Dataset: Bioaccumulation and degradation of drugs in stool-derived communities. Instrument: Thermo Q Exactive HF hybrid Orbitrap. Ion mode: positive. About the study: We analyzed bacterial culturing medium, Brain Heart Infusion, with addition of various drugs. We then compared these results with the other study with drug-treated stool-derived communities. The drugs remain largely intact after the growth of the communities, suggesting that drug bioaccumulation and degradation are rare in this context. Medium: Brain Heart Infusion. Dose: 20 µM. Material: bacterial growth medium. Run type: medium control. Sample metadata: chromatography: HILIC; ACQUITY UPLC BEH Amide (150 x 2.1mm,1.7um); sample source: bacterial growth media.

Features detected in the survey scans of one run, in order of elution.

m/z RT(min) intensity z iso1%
113.071 0.79 3.3e5 - -
172.956 0.79 3.3e5 - -
110.020 0.80 4.2e6 - -
257.150 0.80 2.1e6 1 15
245.150 0.80 1.9e6 - -
168.113 0.80 1.7e6 - -
197.092 0.80 1.6e6 1 11
271.165 0.80 1.4e6 - -
441.271 0.80 1.2e6 1 28
321.070 0.80 1.0e6 - -
238.108 0.80 9.3e5 - -
234.134 0.80 8.6e5 - -
425.973 0.80 7.3e5 - -
194.104 0.80 6.7e5 - -
246.134 0.80 5.5e5 - -
236.053 0.80 4.1e5 - -
123.097 0.80 4.0e5 - -
175.119 0.80 3.5e5 - -
98.512 0.81 2.6e6 - -
130.086 0.81 2.0e6 - -
110.065 0.81 2.0e6 1 11
437.117 0.81 1.6e6 1 20
493.266 0.81 1.0e6 1 27
279.133 0.81 6.8e5 - -
200.085 0.81 5.4e5 - -
293.148 0.81 5.2e5 - -
327.134 0.81 3.3e5 - -
423.103 0.81 9.9e5 - -
366.200 0.81 5.7e5 - -
268.129 0.81 4.0e5 - -
464.128 0.81 3.8e5 - -
378.201 0.81 3.4e5 - -
360.019 0.81 3.3e5 - -
79.035 0.82 2.1e6 - -
113.035 0.82 8.5e5 - -
129.066 0.82 7.8e5 - -
267.133 0.82 5.1e5 - -
89.507 0.82 4.9e5 - -
536.106 0.82 3.8e5 - -
299.033 0.83 1.6e6 - -
266.165 0.83 1.5e6 1 21
340.059 0.83 8.2e5 - -
192.077 0.83 6.6e5 - -
294.054 0.83 5.4e5 - -
150.058 0.83 4.0e5 - -
253.118 0.83 3.9e5 - -
307.165 0.83 3.6e5 - -
249.006 0.83 3.6e5 - -
307.979 0.83 3.2e5 - -
115.087 0.83 1.7e6 - -
277.139 0.83 1.3e6 - -
328.177 0.83 8.7e5 - -
187.108 0.83 7.8e5 - -
109.023 0.83 4.7e5 - -
152.143 0.83 3.2e5 - -
79.009 0.84 1.8e6 - -
192.069 0.84 1.5e6 - -
480.155 0.84 9.4e5 - -
239.103 0.84 5.4e5 - -
285.145 0.84 5.0e5 - -
214.107 0.84 4.4e5 - -
179.079 0.84 4.1e5 - -
197.111 0.85 2.6e6 - -
116.144 0.85 1.7e6 - -
313.144 0.85 1.5e6 - -
257.165 0.85 1.3e6 - -
172.097 0.85 1.3e6 - -
255.170 0.85 7.9e5 - -
283.109 0.85 7.1e5 - -
143.082 0.85 6.7e5 - -
252.084 0.85 5.0e5 - -
413.266 0.85 4.2e5 - -
288.192 0.85 4.0e5 - -
237.135 0.85 3.4e5 - -
88.112 0.85 4.5e6 - -
344.218 0.85 3.1e6 - -
323.080 0.85 1.7e6 - -
170.081 0.85 1.7e6 1 13
477.243 0.85 1.6e6 1 18
285.017 0.85 1.5e6 - -
252.150 0.85 1.5e6 1 24
268.166 0.85 1.3e6 - -
326.043 0.85 1.2e6 - -
466.141 0.85 1.1e6 - -
152.071 0.85 1.1e6 - -
74.523 0.85 1.1e6 - -
328.059 0.85 1.1e6 - -
398.022 0.85 1.0e6 1 20
266.090 0.85 8.3e5 - -
337.140 0.85 8.0e5 - -
74.525 0.85 7.8e5 - -
230.140 0.85 7.5e5 - -
214.127 0.85 7.3e5 - -
280.038 0.85 7.1e5 - -
305.113 0.85 5.2e5 - -
144.081 0.85 4.5e5 - -
360.068 0.85 4.1e5 - -
419.316 0.85 3.4e5 - -
99.056 0.86 3.2e6 1 6
509.181 0.86 1.2e6 1 21
209.129 0.86 7.7e5 - -
579.143 0.86 5.1e5 - -
765.480 0.86 4.6e5 - -
324.093 0.86 3.9e5 - -
327.155 0.86 3.4e5 - -
245.096 0.87 1.3e6 - -
141.102 0.87 9.5e5 - -
249.135 0.87 6.6e5 - -
223.180 0.87 6.1e5 - -
284.101 0.87 5.6e5 - -
323.127 0.87 3.8e5 - -
171.076 0.87 3.4e5 - -
455.262 0.87 1.1e6 - -
524.180 0.87 8.3e5 1 26
113.108 0.87 6.6e5 - -
274.119 0.87 6.4e5 - -
481.138 0.87 6.1e5 - -
127.050 0.87 5.6e5 - -
301.096 0.87 5.5e5 - -
369.086 0.87 5.0e5 - -
751.307 0.87 3.8e5 - -
233.103 0.88 8.9e5 - -
467.287 0.88 4.1e5 - -
114.055 0.89 2.6e6 1 10
131.082 0.89 1.5e6 - -
491.259 0.89 5.9e5 - -
469.277 0.89 4.8e5 - -
80.025 0.90 3.1e6 - -
539.239 0.90 6.2e5 - -
777.511 0.90 3.8e5 - -
470.261 0.90 1.4e6 1 33
177.139 0.90 1.0e6 - -
243.149 0.91 3.7e6 - -
183.095 0.91 3.0e6 - -
338.080 0.91 2.8e6 1 15
158.118 0.91 1.5e6 - -
379.106 0.91 7.9e5 - -
105.070 0.91 7.4e5 - -
375.067 0.91 4.5e5 - -
148.060 0.91 3.7e5 - -
485.260 0.91 3.5e5 - -
187.118 0.92 3.8e6 - -
83.275 0.92 3.8e6 - -
187.123 0.92 2.8e6 - -
83.277 0.92 2.0e6 - -
282.120 0.92 1.8e6 - -
187.369 0.92 1.6e6 - -
238.134 0.92 1.4e6 - -
590.390 0.92 1.4e6 1 31
187.374 0.92 1.1e6 - -
98.097 0.92 8.5e5 - -
342.075 0.92 7.3e5 - -
266.052 0.92 4.3e5 - -
187.619 0.92 4.3e5 - -
209.165 0.92 1.5e6 - -
83.387 0.92 9.1e5 - -
245.092 0.92 7.2e5 - -
538.196 0.92 5.8e5 - -
749.567 0.93 1.1e6 - -
539.180 0.93 4.0e5 - -
61.040 0.94 4.5e6 - -
238.119 0.94 6.5e5 - -
337.096 0.94 5.3e5 - -
748.091 0.94 5.2e5 - -
265.118 0.94 5.0e5 - -
283.123 0.94 3.7e5 - -
204.087 0.94 3.2e6 1 11
261.127 0.94 3.0e6 1 12
201.991 0.94 1.0e6 - -
302.518 0.94 5.6e5 - -
192.088 0.95 7.0e5 - -
516.164 0.95 5.9e5 - -
493.148 0.95 5.4e5 - -
164.071 0.95 4.0e5 - -
160.964 0.95 3.4e5 - -
280.038 0.95 3.3e5 - -
183.092 0.96 4.7e6 - -
315.064 0.96 1.1e6 - -
515.180 0.96 7.9e5 - -
215.070 0.96 5.2e5 - -
91.055 0.96 3.2e5 - -
74.097 0.96 3.1e6 - -
210.114 0.96 9.4e5 - -
202.107 0.96 8.5e5 - -
258.074 0.96 5.3e5 - -
162.076 0.96 4.9e5 - -
369.166 0.96 3.5e5 - -
294.118 0.97 2.6e6 1 13
116.071 0.97 2.4e6 - -
129.066 0.97 7.0e5 - -
265.001 0.97 7.0e5 - -
483.293 0.97 5.9e5 1 36
483.243 0.97 4.6e5 - -
175.123 0.97 4.5e5 - -
197.129 0.98 2.4e6 1 13
226.069 0.98 1.7e6 - -
60.537 0.98 6.7e5 - -
223.144 0.98 5.7e5 - -
371.054 0.98 5.3e5 - -
306.027 0.98 3.7e5 - -
